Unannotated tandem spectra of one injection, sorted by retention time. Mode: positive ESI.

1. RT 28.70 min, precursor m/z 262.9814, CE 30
#mz|Rel. Int.
68.089|0.172
91.045|0.179
104.992|1.000
132.139|0.317

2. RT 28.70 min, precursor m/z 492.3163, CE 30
#mz|Rel. Int.
56.986|0.834
59.060|0.951
74.096|1.000
123.080|0.928
473.273|0.865

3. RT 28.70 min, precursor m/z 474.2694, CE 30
#mz|Rel. Int.
52.378|0.434
70.107|0.406
74.474|0.412
82.595|0.365
88.112|1.000
113.365|0.448
161.525|0.386
177.468|0.355
195.618|0.371
201.746|0.340
246.113|0.387
331.034|0.360

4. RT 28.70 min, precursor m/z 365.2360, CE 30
#mz|Rel. Int.
69.101|0.876
136.894|0.688
214.003|0.753
254.851|1.000

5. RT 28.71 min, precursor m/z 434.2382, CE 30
#mz|Rel. Int.
74.096|1.000
88.112|0.709
97.065|0.608
99.044|0.617
169.087|0.392
260.790|0.400
268.916|0.418
276.870|0.414

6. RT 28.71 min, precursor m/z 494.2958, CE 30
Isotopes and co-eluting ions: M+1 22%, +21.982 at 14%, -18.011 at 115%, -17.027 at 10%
#mz|Rel. Int.
52.985|0.734
53.050|0.751
60.051|1.000
123.080|0.968

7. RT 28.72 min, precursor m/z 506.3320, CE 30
#mz|Rel. Int.
59.060|0.538
74.900|0.438
88.112|0.995
97.065|1.000
99.043|0.448
123.080|0.859

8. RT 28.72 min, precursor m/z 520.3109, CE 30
#mz|Rel. Int.
62.408|0.537
67.885|0.487
88.112|1.000

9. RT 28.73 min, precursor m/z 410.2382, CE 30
#mz|Rel. Int.
140.844|0.932
167.883|0.865
225.139|1.000
238.096|0.903

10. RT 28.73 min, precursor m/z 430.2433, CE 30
#mz|Rel. Int.
50.995|0.482
74.096|0.595
86.957|0.495
88.112|1.000

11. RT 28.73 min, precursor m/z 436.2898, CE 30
#mz|Rel. Int.
67.082|0.771
74.097|1.000
97.065|0.844
109.064|0.889

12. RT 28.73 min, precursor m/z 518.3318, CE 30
#mz|Rel. Int.
59.060|0.995
88.112|1.000
310.346|0.840
461.898|0.987

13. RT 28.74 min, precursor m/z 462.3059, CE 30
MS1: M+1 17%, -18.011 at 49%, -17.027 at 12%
#mz|Rel. Int.
88.112|1.000
94.000|0.365
97.065|0.343
102.127|0.429
116.103|0.350
123.080|0.379
127.076|0.309

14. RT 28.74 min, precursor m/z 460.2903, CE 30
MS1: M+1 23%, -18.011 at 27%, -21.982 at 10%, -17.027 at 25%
#mz|Rel. Int.
88.112|1.000
102.128|0.939
119.086|0.565
182.885|0.464
345.729|0.540
364.401|0.444

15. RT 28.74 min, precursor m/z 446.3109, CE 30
#mz|Rel. Int.
78.064|0.222
88.112|1.000
125.974|0.220
133.962|0.285
151.195|0.233

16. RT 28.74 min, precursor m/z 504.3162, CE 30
#mz|Rel. Int.
62.941|0.627
88.112|1.000
102.127|0.821
107.890|0.645
111.081|0.626
139.077|0.610
439.367|0.589

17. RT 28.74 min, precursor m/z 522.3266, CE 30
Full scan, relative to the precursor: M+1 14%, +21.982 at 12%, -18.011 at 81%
#mz|Rel. Int.
56.500|0.893
64.333|0.959
68.031|0.857
71.264|0.776
83.144|0.790
114.650|0.914
125.473|1.000
216.097|0.836

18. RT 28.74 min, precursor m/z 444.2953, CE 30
#mz|Rel. Int.
52.062|0.673
83.939|0.453
88.112|1.000
428.295|0.457

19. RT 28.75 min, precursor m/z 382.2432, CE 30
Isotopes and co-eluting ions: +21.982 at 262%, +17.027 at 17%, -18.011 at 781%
#mz|Rel. Int.
74.061|0.932
91.894|0.869
153.054|1.000
222.756|0.911
235.855|0.940

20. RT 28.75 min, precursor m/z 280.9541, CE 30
#mz|Rel. Int.
104.992|1.000
202.882|0.175

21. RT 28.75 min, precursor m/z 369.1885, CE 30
#mz|Rel. Int.
113.059|0.413
123.042|0.522
123.080|1.000
141.923|0.431

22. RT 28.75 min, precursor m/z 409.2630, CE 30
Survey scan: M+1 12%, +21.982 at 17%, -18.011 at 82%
#mz|Rel. Int.
65.118|0.798
88.112|1.000
115.075|0.882
141.453|0.766
284.729|0.871

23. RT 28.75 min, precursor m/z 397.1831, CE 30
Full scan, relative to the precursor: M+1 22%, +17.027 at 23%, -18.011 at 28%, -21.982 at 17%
#mz|Rel. Int.
81.002|0.564
88.068|0.637
198.139|0.671
209.079|1.000

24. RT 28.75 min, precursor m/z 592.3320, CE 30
#mz|Rel. Int.
92.002|1.000
104.155|0.931
109.288|0.928
135.910|0.856
195.627|0.856

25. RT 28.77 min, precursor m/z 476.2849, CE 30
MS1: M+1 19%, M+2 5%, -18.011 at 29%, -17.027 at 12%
#mz|Rel. Int.
88.112|0.854
99.044|1.000
123.081|0.967
261.866|0.755
377.678|0.825

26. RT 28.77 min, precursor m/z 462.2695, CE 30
#mz|Rel. Int.
88.112|1.000
97.065|0.392
99.044|0.551
234.938|0.321
415.206|0.287

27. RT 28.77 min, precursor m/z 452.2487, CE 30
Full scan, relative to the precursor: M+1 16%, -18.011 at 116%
#mz|Rel. Int.
55.827|0.872
57.991|0.938
356.141|1.000

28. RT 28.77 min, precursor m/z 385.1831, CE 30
#mz|Rel. Int.
88.112|0.868
97.065|1.000
109.064|0.601
128.983|0.562

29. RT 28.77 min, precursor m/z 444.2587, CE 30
#mz|Rel. Int.
61.091|0.503
88.112|1.000
102.127|0.685
344.342|0.486

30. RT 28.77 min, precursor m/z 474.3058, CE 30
#mz|Rel. Int.
88.112|1.000
97.064|0.339
106.853|0.313
123.081|0.407
424.259|0.289

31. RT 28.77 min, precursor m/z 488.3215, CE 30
#mz|Rel. Int.
63.382|0.361
71.148|0.347
88.112|1.000
117.263|0.412
422.410|0.375

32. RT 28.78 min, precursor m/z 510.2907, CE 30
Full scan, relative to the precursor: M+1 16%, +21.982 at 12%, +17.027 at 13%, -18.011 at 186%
#mz|Rel. Int.
58.403|1.000
64.848|0.974
65.357|0.930
94.993|0.784
152.625|0.880
248.145|0.949

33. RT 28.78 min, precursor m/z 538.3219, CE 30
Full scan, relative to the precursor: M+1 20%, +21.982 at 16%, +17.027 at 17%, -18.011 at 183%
#mz|Rel. Int.
76.824|0.764
97.678|0.799
123.278|1.000
137.527|0.818
199.519|0.954
239.207|0.825
312.883|0.766
503.643|0.805

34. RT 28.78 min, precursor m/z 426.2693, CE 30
#mz|Rel. Int.
58.585|0.813
74.988|0.789
86.184|0.877
88.112|1.000
88.621|0.901
134.524|0.856
190.346|0.904

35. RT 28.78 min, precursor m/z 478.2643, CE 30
#mz|Rel. Int.
59.060|0.702
71.964|0.576
71.970|0.754
88.113|0.859
97.064|1.000
99.043|0.660
99.992|0.586
123.081|0.713
292.281|0.742

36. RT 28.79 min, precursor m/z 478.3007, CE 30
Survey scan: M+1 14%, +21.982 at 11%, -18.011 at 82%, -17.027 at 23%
#mz|Rel. Int.
59.060|0.715
97.065|0.580
99.044|1.000
123.080|0.578

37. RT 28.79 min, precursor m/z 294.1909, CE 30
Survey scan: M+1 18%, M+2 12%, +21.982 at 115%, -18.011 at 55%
#mz|Rel. Int.
101.428|1.000

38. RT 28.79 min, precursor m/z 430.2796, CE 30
#mz|Rel. Int.
88.112|1.000
99.985|0.333
200.237|0.302
340.261|0.285
362.705|0.374

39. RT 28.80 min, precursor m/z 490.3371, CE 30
#mz|Rel. Int.
59.060|0.422
88.112|1.000
97.064|0.452
123.080|0.579
149.122|0.335

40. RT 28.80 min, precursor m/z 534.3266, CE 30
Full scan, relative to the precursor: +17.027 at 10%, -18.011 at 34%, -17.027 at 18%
#mz|Rel. Int.
66.993|0.862
99.044|1.000
122.934|0.737
158.063|0.744
233.112|0.785
445.274|0.750

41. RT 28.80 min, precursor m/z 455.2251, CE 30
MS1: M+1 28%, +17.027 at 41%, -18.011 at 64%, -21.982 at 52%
#mz|Rel. Int.
54.897|0.777
109.653|0.776
130.507|0.913
191.405|0.897
226.747|1.000
334.209|0.813

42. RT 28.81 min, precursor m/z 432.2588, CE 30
#mz|Rel. Int.
59.060|0.229
88.112|1.000
97.064|0.332
111.080|0.203

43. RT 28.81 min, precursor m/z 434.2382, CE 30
#mz|Rel. Int.
59.082|0.403
64.885|0.414
74.096|0.833
88.112|1.000
172.908|0.434

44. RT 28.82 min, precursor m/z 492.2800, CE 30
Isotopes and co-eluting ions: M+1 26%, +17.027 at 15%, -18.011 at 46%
#mz|Rel. Int.
53.738|0.966
59.235|0.851
68.075|0.970
68.410|0.947
70.774|1.000
80.118|0.958
123.080|0.859
244.448|0.813
279.870|0.999

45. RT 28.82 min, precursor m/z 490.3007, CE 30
#mz|Rel. Int.
88.112|1.000
93.857|0.261
96.897|0.259
117.000|0.263

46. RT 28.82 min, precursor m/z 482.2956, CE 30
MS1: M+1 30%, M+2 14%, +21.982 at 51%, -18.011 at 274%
#mz|Rel. Int.
77.074|0.728
83.109|0.762
148.951|1.000
312.126|0.859

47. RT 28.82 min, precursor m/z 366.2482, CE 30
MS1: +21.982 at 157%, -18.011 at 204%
#mz|Rel. Int.
50.335|0.845
118.517|0.964
121.102|0.896
223.281|1.000

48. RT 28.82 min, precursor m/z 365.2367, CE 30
#mz|Rel. Int.
59.060|1.000
94.079|0.736
150.183|0.717
209.212|0.790

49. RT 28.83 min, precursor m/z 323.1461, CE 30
#mz|Rel. Int.
114.900|0.487
116.940|0.501
180.227|0.427
296.736|0.632
323.143|1.000

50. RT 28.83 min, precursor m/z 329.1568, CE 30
#mz|Rel. Int.
59.892|1.000
61.583|0.939
76.016|0.884
91.249|0.818
100.532|0.932

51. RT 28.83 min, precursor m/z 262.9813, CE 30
#mz|Rel. Int.
62.511|0.265
93.828|0.273
104.992|1.000
169.087|0.312
216.273|0.220

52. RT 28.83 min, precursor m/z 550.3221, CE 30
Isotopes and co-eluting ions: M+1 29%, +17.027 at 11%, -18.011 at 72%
#mz|Rel. Int.
64.274|1.000
150.714|0.988

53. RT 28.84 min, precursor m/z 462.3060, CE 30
#mz|Rel. Int.
88.112|1.000
97.065|0.522
99.044|0.489
101.059|0.392
115.075|0.495
205.071|0.414
284.043|0.406

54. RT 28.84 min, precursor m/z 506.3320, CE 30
#mz|Rel. Int.
58.065|0.371
88.112|1.000
97.065|0.432
101.059|0.593
114.876|0.370
285.905|0.389
338.917|0.377
488.938|0.415

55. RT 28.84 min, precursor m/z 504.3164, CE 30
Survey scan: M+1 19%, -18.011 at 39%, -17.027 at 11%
#mz|Rel. Int.
59.060|0.691
88.112|1.000
97.065|0.671
121.021|0.481
123.080|0.485
335.009|0.497
483.509|0.444

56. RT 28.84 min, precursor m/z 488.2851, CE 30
#mz|Rel. Int.
54.464|0.396
64.796|0.348
88.112|1.000
99.044|0.426
102.128|0.454
108.401|0.325
259.511|0.331

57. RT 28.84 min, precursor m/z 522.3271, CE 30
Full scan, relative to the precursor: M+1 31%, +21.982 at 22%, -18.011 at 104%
#mz|Rel. Int.
88.112|0.960
99.044|1.000
101.059|0.744
118.931|0.733
123.081|0.831
382.168|0.691

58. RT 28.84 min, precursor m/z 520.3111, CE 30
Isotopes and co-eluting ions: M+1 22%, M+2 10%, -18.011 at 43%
#mz|Rel. Int.
58.888|0.863
60.981|0.953
115.075|1.000
332.151|0.919

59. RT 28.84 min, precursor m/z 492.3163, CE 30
#mz|Rel. Int.
59.060|0.989
69.940|0.787
88.113|1.000
113.060|0.900
206.066|0.735
288.958|0.892

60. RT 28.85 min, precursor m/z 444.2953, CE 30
#mz|Rel. Int.
58.077|0.387
59.060|0.422
88.112|1.000
151.319|0.483

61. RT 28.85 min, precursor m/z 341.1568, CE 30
#mz|Rel. Int.
90.981|0.437
97.065|0.546
109.101|0.434
123.080|0.426
152.997|0.407
168.974|0.432
183.800|0.423
236.202|0.470
341.153|1.000

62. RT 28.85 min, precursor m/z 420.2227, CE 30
#mz|Rel. Int.
60.946|0.723
74.097|0.742
97.064|0.750
99.044|1.000
113.060|0.768
125.029|0.622
226.803|0.614

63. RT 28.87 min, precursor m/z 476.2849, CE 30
#mz|Rel. Int.
59.060|1.000
65.887|0.640
88.112|0.707
99.044|0.816
101.060|0.876
113.060|0.763
128.031|0.637
300.025|0.548

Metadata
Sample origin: Caenorhabditis elegans
Instrument: Thermo Orbitrap ID-X Tribrid
This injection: medium: NGM plates with OP50, 51 mM NaCl; method: positive mode lipidomics, C18; genotype: wild type; time: day 1 adult; material: whole worms (day 1 adults); sample source: C.Elegans tissue
Study: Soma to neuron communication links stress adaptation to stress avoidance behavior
